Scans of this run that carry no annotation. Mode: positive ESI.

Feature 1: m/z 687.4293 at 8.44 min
strong (>30%): 297.020 315.033 248.999 296.984 613.359 313.019 267.017 685.500
medium (5-30%): 225.045 427.158 483.232 298.033 177.011 205.021 251.021 295.001 383.201 614.354 233.008 483.197 611.333 298.010

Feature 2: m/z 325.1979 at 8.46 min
strong (>30%): 325.197
medium (5-30%): 323.297 323.195 183.129 269.121 172.023 255.205 187.149 307.285 269.233

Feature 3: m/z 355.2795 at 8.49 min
strong (>30%): 153.162 213.023 267.250 271.926 230.093 189.114 353.273
medium (5-30%): 324.270

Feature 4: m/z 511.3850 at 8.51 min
strong (>30%): 229.150 209.119 230.149 493.389 323.299 508.440
medium (5-30%): 339.289 228.200 185.146 309.277 455.164 255.159 210.172 230.123 283.283 97.083 162.051 494.385 167.094 201.127 213.131 509.451

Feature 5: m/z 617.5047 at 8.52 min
strong (>30%): 617.503 615.454 615.499
medium (5-30%): 95.088 279.235 409.350 323.237 319.227 401.368 601.490 168.096 321.244 543.489 247.139 411.335 351.334 375.333 215.180 325.274 505.340 207.208 247.248

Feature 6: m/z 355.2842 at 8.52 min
strong (>30%): 355.281
medium (5-30%): 104.032 111.121 169.122 157.100 267.172 324.278 338.366 338.329 353.137 241.154 353.268 121.088 353.342

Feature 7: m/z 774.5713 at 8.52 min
strong (>30%): 184.073 772.560
medium (5-30%): 756.566 758.584 757.565 756.520 758.530 685.509 759.586 601.508 496.361 157.120 185.076 411.385 770.606 494.379 236.145 361.187
weak (<5%): 771.511 411.355 117.089 233.178

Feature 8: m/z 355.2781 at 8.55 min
strong (>30%): 355.276
medium (5-30%): 353.265 139.114 265.261 335.384 146.925 191.147 183.208

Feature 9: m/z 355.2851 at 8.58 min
strong (>30%): 355.283
medium (5-30%): 83.077 353.253 353.087 255.261 318.329 195.138 353.214 221.229 243.208 278.221 267.971

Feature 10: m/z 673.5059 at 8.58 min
strong (>30%): 673.500 671.483
medium (5-30%): 319.228 375.248 412.333 167.126 271.260 267.148 317.186 189.128 241.162 277.264 335.232 336.227 670.506 375.198
weak (<5%): 483.244 484.361 227.125 341.305 325.217 288.197

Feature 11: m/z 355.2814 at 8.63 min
strong (>30%): 355.282
medium (5-30%): 337.256 311.248 138.137 353.284 309.279 126.073
weak (<5%): 207.126 353.253

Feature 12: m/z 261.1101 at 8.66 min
strong (>30%): 261.111
weak (<5%): 203.054

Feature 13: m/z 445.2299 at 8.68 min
strong (>30%): 445.226 443.341 443.397
medium (5-30%): 169.092 429.373 179.040 411.366 184.084 185.000 393.321 291.190 188.158 398.234 91.046 219.164 95.078 123.113 163.137 179.064 426.386 271.165 301.305

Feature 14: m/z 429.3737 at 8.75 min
strong (>30%): 429.379 427.355 95.088 427.384 411.348 409.352
medium (5-30%): 413.371 393.348 181.128 189.094 383.338 165.162 357.279 410.315 200.150 137.109 203.132 412.365 174.077 247.208 173.094 191.188

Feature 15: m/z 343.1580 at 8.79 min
strong (>30%): 163.076
medium (5-30%): 105.029 341.243 340.970 341.286 341.274 169.104 106.041

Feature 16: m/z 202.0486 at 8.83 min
strong (>30%): 202.047
medium (5-30%): 185.076 200.145

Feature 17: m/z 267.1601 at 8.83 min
strong (>30%): 223.203

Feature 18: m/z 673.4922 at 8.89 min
strong (>30%): 673.499
medium (5-30%): 335.219 671.473 335.199 337.295
weak (<5%): 377.330 638.476 387.240 391.112 199.134 353.275 412.381 306.325 466.330 223.146 95.078 332.224 336.220 97.098 154.095 248.076 391.265

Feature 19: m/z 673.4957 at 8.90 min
strong (>30%): 673.495
medium (5-30%): 671.489 335.221
weak (<5%): 195.127 670.477 670.545 275.206 259.202 657.497 177.157 295.217 82.983 279.228 657.374 656.541 336.959 339.196 391.238 320.232 392.261 417.226 671.641

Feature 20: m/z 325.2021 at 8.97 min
strong (>30%): 325.199
medium (5-30%): 134.889 81.065 251.203 323.188
weak (<5%): 323.230 295.845

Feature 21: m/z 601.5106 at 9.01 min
strong (>30%): 365.136 412.380 583.503 323.216 426.370 239.131 262.118 269.233 366.116 171.090 319.184 159.102 345.176 165.162 219.177 222.236 247.173 286.229 299.183 163.107 526.465 137.130

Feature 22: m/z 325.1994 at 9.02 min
strong (>30%): 325.197
medium (5-30%): 323.321 186.117 309.227 269.100 197.123 323.183 209.165 224.212
weak (<5%): 269.138

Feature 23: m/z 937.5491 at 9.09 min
strong (>30%): 935.534 935.470
medium (5-30%): 807.411 807.333 251.126 934.634 307.271 881.457 933.653 277.146 752.363 835.470 395.019 779.397 338.113 751.331 414.037 467.382 734.402 695.307 225.169 340.130

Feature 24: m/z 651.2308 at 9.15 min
strong (>30%): 337.107
medium (5-30%): 338.097 649.467 337.038 635.498 634.500 339.287 153.055 187.138 199.141 93.071 107.084 398.274 335.249 137.088 648.500 109.104 323.278 321.300 349.264 169.148 293.186

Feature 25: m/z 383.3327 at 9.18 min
strong (>30%): 247.251 135.117 97.093 109.106 381.291 149.059 125.079 163.131 229.163 346.260
medium (5-30%): 293.351 338.330

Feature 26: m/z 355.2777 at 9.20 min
strong (>30%): 355.279
medium (5-30%): 279.208 353.087 297.232 353.052 228.217 230.146 301.098 331.261 186.935

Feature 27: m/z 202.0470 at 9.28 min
strong (>30%): 202.050
medium (5-30%): 186.105 114.015

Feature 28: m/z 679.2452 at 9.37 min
strong (>30%): 365.135 337.107
medium (5-30%): 366.146 677.475 677.539 196.091 124.087 265.179 338.103 365.043 561.318 423.394 660.531 210.119 307.265 377.290
weak (<5%): 399.260 216.108 277.223 277.125 425.148 309.316

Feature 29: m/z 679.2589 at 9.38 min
strong (>30%): 365.136
medium (5-30%): 337.108 366.136 677.520 366.058 676.523 338.112 677.437
weak (<5%): 383.123 284.196 193.122 338.090 239.139 368.145 254.191 383.328 97.102 364.196 313.268 423.276 509.425 361.193

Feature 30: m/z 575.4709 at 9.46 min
strong (>30%): 575.476
medium (5-30%): 95.088 573.438 337.120 106.948 365.115 280.212 573.468 96.092 377.281 145.109 297.245 322.271 410.105 121.104 97.104 79.883 279.240 171.107 309.196 337.073 110.110

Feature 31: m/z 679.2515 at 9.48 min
strong (>30%): 365.134 337.106
medium (5-30%): 338.112 366.123 366.152 365.070 677.497 677.531 338.065 367.137 677.452 87.044 123.103
weak (<5%): 424.424 175.143 285.240 339.120 378.245 397.276 423.279 676.492 335.207

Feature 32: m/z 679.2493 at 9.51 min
strong (>30%): 365.133 337.104
medium (5-30%): 366.143 338.108 366.111 677.553 677.500 339.291 337.044 379.229
weak (<5%): 333.237 365.064 505.382 509.533 399.313 189.104 325.293 367.145 279.225 233.193 267.142 117.088

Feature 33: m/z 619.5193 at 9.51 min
strong (>30%): 601.510 602.524 323.293 337.286 177.166 247.199 617.514 153.118 603.538 564.404 227.175 521.448 95.051 99.076 239.171 365.282 167.181 319.176 159.112 264.187 616.414 155.139

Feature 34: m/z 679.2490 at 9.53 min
strong (>30%): 365.136 337.107
medium (5-30%): 366.138 365.083 338.094 367.152 366.108 338.131 263.241 337.057 337.020
weak (<5%): 379.248 297.147 297.234 360.237 677.435 677.521 317.305 197.133 339.108 338.038 362.180

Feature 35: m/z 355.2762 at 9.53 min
strong (>30%): 339.279 223.034
medium (5-30%): 229.256

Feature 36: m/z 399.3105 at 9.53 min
strong (>30%): 215.171 353.106 397.390 384.341 340.376
medium (5-30%): 232.976 397.086 397.276 123.151

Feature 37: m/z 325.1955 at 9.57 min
strong (>30%): 325.197
medium (5-30%): 216.875 279.141 93.063 225.131 323.169 265.155
weak (<5%): 282.045

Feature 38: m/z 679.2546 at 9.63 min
strong (>30%): 365.138 337.105 366.140
medium (5-30%): 338.113 351.259 469.363 282.276 677.699 327.215 339.099 365.060 367.156 377.324 453.328 432.245 339.296
weak (<5%): 677.521 560.518 663.441 295.224 337.254 640.568

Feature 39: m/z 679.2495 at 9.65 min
strong (>30%): 365.141 337.105
medium (5-30%): 366.150 337.037 339.102 97.106 676.517
weak (<5%): 243.102 365.070 338.091 677.538 660.648 262.258 677.445 338.117 423.273 677.643 335.056 261.136 383.339 453.322 676.479

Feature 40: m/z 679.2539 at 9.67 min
strong (>30%): 365.138 337.099
medium (5-30%): 366.143 338.105 367.123 172.067 233.140 366.070 340.100 419.141 364.676 340.042 207.143 677.675 263.246 338.003 365.036
weak (<5%): 677.600 397.206 271.212 676.469 677.483

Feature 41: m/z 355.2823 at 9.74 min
strong (>30%): 355.286
medium (5-30%): 227.175

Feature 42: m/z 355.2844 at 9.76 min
strong (>30%): 355.286
medium (5-30%): 159.125 222.049 353.258 307.089 311.020 298.034 271.124

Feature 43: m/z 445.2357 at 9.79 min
strong (>30%): 445.242 443.347 389.149
medium (5-30%): 233.046 443.246 315.075 177.021 391.338 371.156 234.081 262.102 411.253 261.043 443.213 443.688 309.160 330.079

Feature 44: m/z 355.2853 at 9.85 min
strong (>30%): 355.280
medium (5-30%): 338.321
weak (<5%): 171.838

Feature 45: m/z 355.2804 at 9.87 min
strong (>30%): 355.283
medium (5-30%): 155.147
weak (<5%): 235.805

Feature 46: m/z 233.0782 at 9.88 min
strong (>30%): 233.076
weak (<5%): 188.134 137.997

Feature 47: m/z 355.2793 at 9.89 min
strong (>30%): 355.283
medium (5-30%): 189.048 353.272 319.243 279.224

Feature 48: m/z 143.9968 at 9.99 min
strong (>30%): 121.970 132.970 116.979 117.985 114.966 131.942 102.969
medium (5-30%): 115.969 123.946 116.007 114.950 143.996 84.950 92.949 105.032 133.977 138.991 110.954 92.927 97.946

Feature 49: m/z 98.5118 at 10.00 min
strong (>30%): 98.512 87.005 77.989
medium (5-30%): 87.243

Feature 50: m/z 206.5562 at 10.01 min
strong (>30%): 105.033
medium (5-30%): 162.006 200.983 143.997 84.962 161.985 203.909 197.019 143.116 151.959 163.119 194.980 165.115 185.047 156.965 95.052 165.965
weak (<5%): 192.912 182.976 178.983 162.064

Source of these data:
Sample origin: Homo sapiens
Instrument: maXis
Sample: clinical group: deceased; extract: 80% methanol; material: skin swab; treatment: decomposition of donor body outdoors; method: reverse phase C18, positive ESI, maXis II
Data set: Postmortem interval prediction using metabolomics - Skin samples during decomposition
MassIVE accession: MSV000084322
